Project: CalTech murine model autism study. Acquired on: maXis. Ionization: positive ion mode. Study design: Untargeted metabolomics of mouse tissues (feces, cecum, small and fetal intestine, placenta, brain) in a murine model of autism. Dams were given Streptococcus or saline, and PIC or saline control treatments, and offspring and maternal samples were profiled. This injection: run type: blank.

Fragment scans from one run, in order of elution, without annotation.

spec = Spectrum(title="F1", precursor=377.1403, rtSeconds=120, Mz=[127.0375,136.1136,164.9414,165.0925,207.1156,232.9531,255.0600,263.1402,264.9868,268.9317,290.1464,292.9299,299.9039,301.1358,302.9647,329.0791,332.9704,344.9724,352.8991,366.1392,373.2176,377.1418], rel_int=[133,165,137,115,92,82,105,220,101,165,128,78,124,115,101,96,73,188,78,92,142,999])

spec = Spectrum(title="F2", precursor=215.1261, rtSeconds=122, Mz=[125.9650,131.9312,132.0896,138.9183,149.9387,150.9680,152.9788,155.9775,167.0552,168.9248,172.9779,173.9851,187.1153,190.9610,191.9678,191.9953,197.1135,209.9813,215.1266], rel_int=[72,173,88,83,36,140,41,80,74,61,77,107,85,91,58,36,41,94,999])

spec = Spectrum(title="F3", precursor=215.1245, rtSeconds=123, Mz=[74.9291,84.9584,113.0555,129.0169,142.9501,144.0218,147.0794,149.9382,149.9604,150.9711,155.9746,158.9678,173.9851,181.0887,191.9647,197.1248,209.9827,215.1260], rel_int=[41,79,73,82,76,68,71,53,62,65,132,82,109,59,35,68,47,999])

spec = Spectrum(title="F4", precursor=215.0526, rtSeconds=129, Mz=[78.9979,99.0430,110.0744,132.9566,134.9952,139.0738,155.9722,161.0594,165.9489,168.9790,169.9447,171.0138,172.9832,175.0458,176.0307,192.0401,194.0327,202.0784,207.0485,209.9807,215.0556], rel_int=[128,95,88,201,91,263,66,66,77,99,73,84,73,88,132,95,80,99,55,344,999])

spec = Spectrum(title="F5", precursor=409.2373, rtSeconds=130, Mz=[86.0890,95.0598,110.0681,120.0770,156.0890,205.0823,207.0379,212.1145,227.9520,245.1244,286.1423,304.1817,316.0196,322.1959,326.1992,327.1774,334.1796,359.2494,362.0178,362.6524,376.2257,409.2369], rel_int=[79,82,134,137,100,94,94,79,85,119,85,79,82,113,134,110,97,91,82,94,91,999])

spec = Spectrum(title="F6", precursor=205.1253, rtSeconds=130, Mz=[85.0679,103.0211,116.9862,117.0536,119.0495,121.0321,123.0794,127.0862,131.9610,135.0847,139.9951,146.9935,157.0174,163.0142,163.1160,164.9647,172.0532,181.0305,181.1285,187.0113,201.0146,205.1273], rel_int=[102,133,79,65,57,119,91,62,85,79,65,93,91,68,133,65,198,62,82,130,93,999])

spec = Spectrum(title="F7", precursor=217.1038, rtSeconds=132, Mz=[105.0710,125.0978,125.1349,131.0866,145.9765,150.9669,151.9392,155.9705,157.9944,158.9940,167.0337,168.9855,170.9807,193.9503,198.1229,204.0504,207.0830,217.1050], rel_int=[41,46,62,57,55,101,77,57,38,77,62,60,53,53,57,46,79,999])

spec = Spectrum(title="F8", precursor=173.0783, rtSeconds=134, Mz=[110.0312,111.9831,115.9691,117.0696,132.9595,137.0650,139.0142,142.9557,149.9581,150.0142,150.9665,151.9396,154.0911,155.9739,158.0597,169.9848,173.0771], rel_int=[109,67,67,112,80,80,67,48,64,61,99,112,77,150,45,70,999])

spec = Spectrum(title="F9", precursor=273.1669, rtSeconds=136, Mz=[130.0877,137.0021,138.0535,164.0578,181.1038,195.0994,226.0056,233.0788,248.9896,249.1015,255.1736,267.9786,271.0439,273.1671], rel_int=[57,85,65,71,57,42,62,74,57,65,59,42,37,999])

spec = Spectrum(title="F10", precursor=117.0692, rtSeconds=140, Mz=[115.0486,117.0687], rel_int=[119,999])

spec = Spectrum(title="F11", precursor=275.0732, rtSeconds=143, Mz=[103.0380,104.9818,127.0955,150.9601,203.1116,207.0212,211.0723,212.0894,215.0489,215.1090,219.0073,223.1711,232.9114,234.0622,243.0871,245.0504,245.0685,251.0257,272.1999,273.1589,275.0737], rel_int=[55,112,62,82,85,55,92,70,42,47,85,35,42,60,45,52,94,72,57,32,999])

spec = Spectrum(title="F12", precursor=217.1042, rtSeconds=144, Mz=[123.0517,134.9270,141.0200,143.0876,155.9680,173.0814,173.9877,174.9548,177.0150,179.1020,181.1274,188.9970,192.9689,192.9940,193.0908,193.1379,193.8076,195.0181,217.1070], rel_int=[72,87,83,128,98,102,128,90,121,98,79,98,75,121,87,151,41,94,999])

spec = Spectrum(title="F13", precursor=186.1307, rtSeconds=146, Mz=[89.0415,95.0161,103.0230,112.0473,117.0689,127.0963,129.0509,143.9579,145.1021,159.0767,162.0347,163.1134,164.0243,164.1164,165.0676,176.0848,178.0872,181.0280,181.1264,182.1261,183.1345,186.1303], rel_int=[46,89,62,77,49,234,62,89,234,92,142,999,176,182,68,68,52,92,876,92,80,617])

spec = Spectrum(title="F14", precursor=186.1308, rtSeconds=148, Mz=[75.0251,98.9710,104.9985,119.9814,121.1001,127.0956,131.0829,132.0378,141.0748,144.9956,145.1042,163.1136,164.0604,165.0692,167.0442,169.0612,173.0440,175.0259,180.0201,181.1256,182.1295,186.1312], rel_int=[135,75,101,73,68,125,88,70,91,109,140,999,73,65,70,101,65,68,86,427,99,923])

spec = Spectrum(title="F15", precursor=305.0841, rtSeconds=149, Mz=[83.0204,113.0592,117.0624,135.0630,140.9953,155.0201,155.0412,179.0061,184.0766,191.0041,212.9502,214.0293,221.1024,245.0441,270.9250,280.1152,281.0960,282.0278,287.1878,289.1777,303.1175,305.0820], rel_int=[99,134,207,138,99,146,151,121,86,125,99,73,112,103,77,112,103,82,77,86,194,999])

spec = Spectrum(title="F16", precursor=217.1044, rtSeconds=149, Mz=[92.9009,97.9909,107.9612,116.0014,121.0656,130.0754,133.0633,142.9537,143.0865,145.0660,157.0623,158.9640,159.0787,169.0539,171.0829,176.0263,180.1196,185.0865,187.0748,189.0886,193.0018,217.1047], rel_int=[96,69,121,79,93,72,90,79,107,65,69,69,158,62,76,127,110,103,169,76,117,999])

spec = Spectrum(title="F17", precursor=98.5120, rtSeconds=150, Mz=[86.9634,87.0037,98.5128], rel_int=[84,506,999])

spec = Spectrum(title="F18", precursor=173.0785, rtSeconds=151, Mz=[110.0933,117.0730,119.0772,127.1119,131.0875,131.9320,132.0904,133.1020,149.9362,150.0142,154.0517,155.9737,164.9818,173.0769], rel_int=[73,100,32,58,78,44,117,61,136,51,73,49,49,999])

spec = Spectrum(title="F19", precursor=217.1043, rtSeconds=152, Mz=[98.9747,118.9132,134.9977,141.0102,155.9736,181.0044,189.0869,190.1382,193.0032,194.9792,198.9858,199.0939,217.1039], rel_int=[156,72,67,82,69,64,87,95,59,46,44,46,999])

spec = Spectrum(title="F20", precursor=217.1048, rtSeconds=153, Mz=[110.9762,111.0816,116.9844,123.1209,132.9563,133.9260,151.9460,163.0749,173.9852,187.0834,192.9546,193.0079,194.9615,195.0797,201.1012,209.0509,209.0744,217.1030], rel_int=[70,64,81,47,98,181,50,117,223,64,75,70,53,87,53,59,67,999])

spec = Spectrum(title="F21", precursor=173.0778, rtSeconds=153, Mz=[98.9757,109.0654,110.1079,122.0190,131.9308,132.9647,149.9420,150.0128,150.9727,155.1400,159.0799,160.0954,165.9887,167.9496,173.0784], rel_int=[63,35,41,65,50,37,108,35,50,52,32,78,69,41,999])

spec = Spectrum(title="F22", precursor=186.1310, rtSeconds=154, Mz=[89.0414,97.0337,98.9773,107.0579,121.0316,127.0962,128.9610,130.0141,131.0527,134.9970,137.0627,145.0676,145.1032,157.1198,158.0008,162.0094,163.1148,164.0637,164.1094,181.0109,181.1212,186.1319], rel_int=[105,71,95,176,91,244,75,95,75,71,71,71,542,88,98,193,999,220,102,135,437,762])

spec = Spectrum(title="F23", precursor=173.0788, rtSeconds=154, Mz=[90.9053,130.0100,130.0955,131.9762,132.9565,133.1005,145.0670,146.9949,149.9396,150.0102,155.1419,155.9725,159.0702,161.9937,167.0183,167.9583,173.0792], rel_int=[132,96,112,102,112,99,59,82,228,109,86,125,109,86,79,145,999])

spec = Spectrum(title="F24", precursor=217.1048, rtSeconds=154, Mz=[78.0422,84.9540,98.9886,104.9898,131.0268,140.9988,155.9723,157.1234,165.0409,165.0943,169.9469,171.0036,174.9614,174.9953,194.9623,199.0699,217.1035], rel_int=[64,74,61,42,79,52,106,61,76,34,52,61,66,56,76,61,999])

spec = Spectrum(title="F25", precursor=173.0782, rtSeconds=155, Mz=[90.9033,119.0020,131.9243,132.0054,132.0851,145.0610,149.9390,150.0133,154.9400,154.9981,162.0685,167.9533,173.0778], rel_int=[67,77,53,60,77,87,361,84,57,100,117,53,999])

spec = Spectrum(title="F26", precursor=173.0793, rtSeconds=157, Mz=[84.9625,90.9498,97.0625,116.0718,125.1000,125.9571,128.1070,131.9266,132.9670,149.0011,149.9430,154.9390,154.9663,155.9726,159.0723,167.9191,173.0791], rel_int=[65,81,89,134,97,122,89,260,93,97,142,77,69,191,89,110,999])

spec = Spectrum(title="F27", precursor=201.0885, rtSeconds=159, Mz=[87.0352,98.9783,116.0057,116.9770,153.0044,158.0081,158.9921,175.0780,176.0210,178.1117,183.0314,195.0204,201.0857], rel_int=[178,67,104,134,115,93,123,111,59,108,52,149,999])

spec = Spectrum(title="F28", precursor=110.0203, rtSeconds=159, Mz=[78.0003,86.0074,87.0046,88.0208,90.9470,96.0092,97.0265,98.0136,99.0134,104.0034,105.0038,107.0157], rel_int=[83,45,285,42,144,999,96,259,301,90,141,90])

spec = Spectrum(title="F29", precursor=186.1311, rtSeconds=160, Mz=[75.0240,88.9904,89.0429,95.0141,98.9767,107.0508,117.0733,121.0300,121.1018,127.0928,129.0716,131.0826,145.1052,145.9069,146.1067,157.0976,163.1155,164.1152,175.1166,179.0776,181.1233,186.1279], rel_int=[69,47,76,40,90,54,94,103,61,328,79,151,289,60,56,170,999,92,41,63,353,471])

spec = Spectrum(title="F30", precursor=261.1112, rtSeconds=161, Mz=[84.0805,110.0715,111.1230,116.0021,116.9860,117.0653,134.9923,136.9573,145.1017,149.0958,168.9835,176.0210,177.0108,177.0593,177.9075,200.1151,237.0361,249.1113,255.0396,255.0959,257.0270,261.1115], rel_int=[76,94,109,84,134,76,73,73,84,127,105,76,171,98,124,76,109,80,91,109,116,999])

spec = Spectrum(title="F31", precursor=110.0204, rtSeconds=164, Mz=[78.0011,87.0048,95.0118,96.0099,98.0134,99.0144,106.0159], rel_int=[244,484,214,999,282,221,107])

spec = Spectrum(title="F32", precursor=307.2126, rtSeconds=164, Mz=[81.0679,121.0137,137.0089,138.9865,139.0265,140.0168,153.0032,155.0145,155.0252,161.0552,167.0873,171.0152,195.1360,222.1003,223.1194,229.0741,240.1140,248.0385,250.0152,276.1342,305.2509,307.2106], rel_int=[96,123,312,66,64,66,68,110,103,114,87,449,66,132,226,68,73,68,84,71,103,999])

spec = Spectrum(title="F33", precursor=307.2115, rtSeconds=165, Mz=[113.9569,121.0117,137.0112,147.0849,149.0179,151.0009,153.0043,155.0165,171.0114,172.0194,174.0371,174.0766,223.1149,233.0517,238.1924,239.1134,252.9968,263.0994,295.0475,297.1762,305.1675,307.2114], rel_int=[61,101,275,72,57,70,142,304,372,70,89,65,125,82,57,80,57,76,61,63,66,999])

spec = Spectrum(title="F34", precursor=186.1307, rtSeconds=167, Mz=[75.0260,93.0374,97.9721,98.9738,107.0516,109.1007,116.0519,127.0912,145.1020,154.0475,157.1035,158.0119,161.1007,163.0605,163.1142,164.1168,165.1161,169.0964,175.0437,181.1226,182.1196,186.1313], rel_int=[48,54,45,39,43,39,38,148,315,35,35,59,56,39,999,46,62,73,48,389,40,675])

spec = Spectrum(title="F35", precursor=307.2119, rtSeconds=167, Mz=[127.0398,130.0457,133.0670,137.0097,138.0054,155.0216,171.0150,199.0638,201.1579,221.0994,223.1185,239.1181,241.0829,273.0642,275.1689,285.0759,289.1920,289.2901,290.2025,291.2144,298.0152,307.2115], rel_int=[160,70,77,215,85,62,305,155,100,82,185,97,65,82,102,145,90,92,92,67,67,999])

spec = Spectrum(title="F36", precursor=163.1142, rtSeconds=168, Mz=[95.0097,100.0777,117.0683,119.0893,127.0924,129.0680,129.9809,132.0900,136.0692,137.0543,138.1397,139.9745,140.0046,149.0668,151.0666,152.0604,155.9716,160.0718,161.0763], rel_int=[283,302,254,151,245,264,302,245,236,236,132,245,179,339,245,320,273,999,254])

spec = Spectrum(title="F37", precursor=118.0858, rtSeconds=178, Mz=[90.9022,118.0862], rel_int=[166,999])

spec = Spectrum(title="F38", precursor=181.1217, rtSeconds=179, Mz=[98.9755,111.9656,122.1051,133.1030,135.0000,135.1161,139.9620,139.9991,147.9887,150.0604,159.9735,163.0288,163.1152,177.9769,181.1237], rel_int=[54,30,56,56,65,156,63,47,58,61,72,54,95,63,999])

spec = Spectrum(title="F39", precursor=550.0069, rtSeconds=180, Mz=[147.0365,177.0244,190.9593,199.1269,216.9599,224.9835,277.1646,299.9299,306.7099,342.0923,354.0714,361.4452,367.0847,376.1937,481.0960,498.4529,518.9868,526.4899,526.8940,526.9960,527.5084,548.2837], rel_int=[109,117,155,140,105,101,128,128,159,128,132,120,140,109,124,113,128,136,105,999,225,132])

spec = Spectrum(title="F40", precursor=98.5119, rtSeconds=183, Mz=[77.9980,86.0095,87.0040,96.0095], rel_int=[144,293,904,999])

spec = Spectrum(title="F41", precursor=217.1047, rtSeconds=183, Mz=[98.9792,133.9282,134.0099,142.0381,149.1335,150.9670,151.9341,159.0045,159.0667,171.0045,171.9917,174.9659,190.9908,192.9878,193.0086,193.8448,199.1391,200.9833,203.0648,217.1040], rel_int=[114,105,94,68,74,136,128,51,77,85,159,139,114,48,71,97,62,62,97,999])

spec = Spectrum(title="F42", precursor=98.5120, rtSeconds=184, Mz=[87.0031,87.0279,88.0222,96.0086,96.1033,97.0066], rel_int=[999,235,551,698,250,242])

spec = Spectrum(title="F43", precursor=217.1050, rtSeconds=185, Mz=[111.9632,133.9274,133.9774,151.9399,151.9746,158.0131,169.9467,174.9506,174.9917,176.0028,176.0361,177.0979,178.0751,183.0225,192.9911,204.0713,212.1930,217.1049], rel_int=[64,75,72,83,56,51,91,70,59,64,54,48,56,67,70,67,72,999])

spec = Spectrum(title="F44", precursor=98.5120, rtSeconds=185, Mz=[74.9366,87.0045,88.0050,95.0114,96.0098], rel_int=[97,474,97,152,999])

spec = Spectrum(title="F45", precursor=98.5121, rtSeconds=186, Mz=[79.0158,86.0079,87.0052,90.0050,90.9484,95.0173,96.0103], rel_int=[166,220,999,280,133,273,613])

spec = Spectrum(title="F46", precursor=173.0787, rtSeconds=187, Mz=[95.0851,110.9742,131.9255,137.0858,144.9700,149.9421,149.9816,150.0110,151.9383,154.0702,155.9712,157.1004,160.0351,167.9491,173.0757], rel_int=[65,73,113,59,62,169,85,82,62,59,42,54,107,209,999])

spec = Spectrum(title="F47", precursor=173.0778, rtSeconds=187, Mz=[116.1055,121.1029,131.9304,142.9538,149.9411,150.0120,150.9704,151.0297,152.1887,153.9561,153.9743,173.0774], rel_int=[38,41,116,26,266,26,30,30,25,59,41,999])

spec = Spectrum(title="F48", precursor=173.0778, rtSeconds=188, Mz=[100.9856,110.9774,128.9646,131.9290,132.0050,146.0761,149.9378,150.0086,155.0774,155.9697,167.9496,173.0778], rel_int=[45,29,42,138,44,36,63,36,24,32,84,999])

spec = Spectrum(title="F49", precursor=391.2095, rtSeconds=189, Mz=[123.1124,150.0299,158.8109,159.0031,159.0759,159.1116,169.9703,184.9178,205.0449,217.0690,264.2452,272.9720,273.2165,283.7156,284.9897,292.0107,305.0068,330.0231,375.0050,389.1915,389.2563,391.2111], rel_int=[74,60,50,50,77,60,50,67,55,50,55,72,60,94,58,77,55,62,110,58,101,999])

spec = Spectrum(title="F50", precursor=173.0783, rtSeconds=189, Mz=[107.0021,113.0350,118.0717,131.0609,131.9313,131.9522,132.1019,144.0796,149.9374,150.9647,158.0207,169.9731,173.0758], rel_int=[55,60,60,65,225,63,84,97,146,65,50,76,999])

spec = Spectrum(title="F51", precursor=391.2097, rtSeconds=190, Mz=[125.0087,173.0228,177.0087,195.0305,199.0594,202.0730,245.9962,263.0439,271.0814,275.2589,278.1319,291.1697,311.1279,322.9934,332.2061,341.2424,346.9780,349.0665,350.0693,362.9402,389.2413,391.2086], rel_int=[85,99,99,78,81,113,88,74,113,81,81,109,78,71,64,81,88,95,99,74,81,999])

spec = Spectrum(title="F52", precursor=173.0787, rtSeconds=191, Mz=[131.0156,131.9291,131.9502,133.1000,136.0665,147.0420,149.9394,150.0140,155.0582,161.0650,162.0353,167.9465,173.0765], rel_int=[32,247,44,50,50,48,165,54,52,74,66,88,999])

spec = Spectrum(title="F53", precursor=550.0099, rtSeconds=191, Mz=[90.9477,114.9603,115.9590,127.0406,229.9225,247.9192,274.9384,289.0818,291.0895,321.9247,342.9192,368.9593,374.9750,492.0716,506.4730,506.9975,519.5179,526.5032,526.9954,529.0054,529.4824,537.0078], rel_int=[151,226,522,171,146,166,141,135,135,151,141,161,161,206,171,151,156,146,999,141,311,166])

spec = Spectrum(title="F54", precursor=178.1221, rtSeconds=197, Mz=[91.0480,119.0480,129.0698,153.9356,155.9593,156.0694,166.0929,178.1244], rel_int=[76,66,155,82,82,53,125,999])

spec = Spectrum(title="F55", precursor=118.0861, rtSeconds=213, Mz=[110.9598,118.0859], rel_int=[124,999])

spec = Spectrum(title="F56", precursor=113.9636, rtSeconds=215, Mz=[90.9462,100.0244,100.9422,108.9340,111.0165,113.9633], rel_int=[165,122,82,87,161,999])

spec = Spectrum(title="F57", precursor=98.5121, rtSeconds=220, Mz=[86.9984,96.0098], rel_int=[999,366])

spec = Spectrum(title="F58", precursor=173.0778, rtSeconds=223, Mz=[101.1052,108.9166,119.9524,126.9716,127.1121,131.9290,131.9723,131.9994,132.9576,134.1277,142.0693,148.0246,149.9396,150.9682,153.9563,154.9686,161.0645,167.9543,173.0772], rel_int=[49,44,74,47,54,79,67,62,30,49,59,57,220,54,81,49,74,52,999])

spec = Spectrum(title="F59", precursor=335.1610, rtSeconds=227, Mz=[98.0662,117.0659,131.9963,134.9448,175.1450,186.9721,215.0651,225.1916,234.9291,243.0304,266.9201,285.1576,285.2954,292.0280,295.2296,301.1775,312.9836,317.2888,318.0705,319.2883,319.8634,335.1593], rel_int=[87,101,80,73,94,73,198,104,73,76,108,125,111,121,83,125,125,83,83,114,94,999])

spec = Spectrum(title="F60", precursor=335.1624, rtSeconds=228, Mz=[83.9298,121.0977,129.0698,152.1014,173.1319,183.9778,187.0023,207.9947,213.1223,220.9534,236.1199,249.1468,265.1730,291.0458,301.0020,310.9308,310.9821,311.9091,312.8510,314.9577,333.2021,335.1620], rel_int=[126,134,122,130,102,102,110,83,98,59,90,71,75,59,114,71,122,102,71,153,134,999])

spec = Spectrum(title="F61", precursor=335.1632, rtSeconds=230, Mz=[117.9612,150.0617,166.1331,203.0169,205.0556,205.1261,212.9216,217.0745,222.0496,226.1345,229.1990,243.1046,251.0936,273.0730,281.7016,293.9754,302.1491,313.2696,331.1936,333.1477,333.2079,335.1621], rel_int=[123,114,84,123,101,79,110,101,92,84,123,66,132,84,158,163,88,167,97,62,101,999])

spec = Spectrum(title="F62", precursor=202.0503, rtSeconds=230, Mz=[87.0334,120.0554,134.9955,177.9554,177.9777,178.9780,180.9769,191.9819,202.0473], rel_int=[186,182,103,95,125,99,72,106,999])

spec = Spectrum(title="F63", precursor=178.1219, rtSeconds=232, Mz=[91.0486,97.0279,119.0494,132.0419,135.0450,135.9595,137.1047,161.0407,161.0936,173.0149,178.1245], rel_int=[100,104,338,67,124,53,90,90,60,90,999])
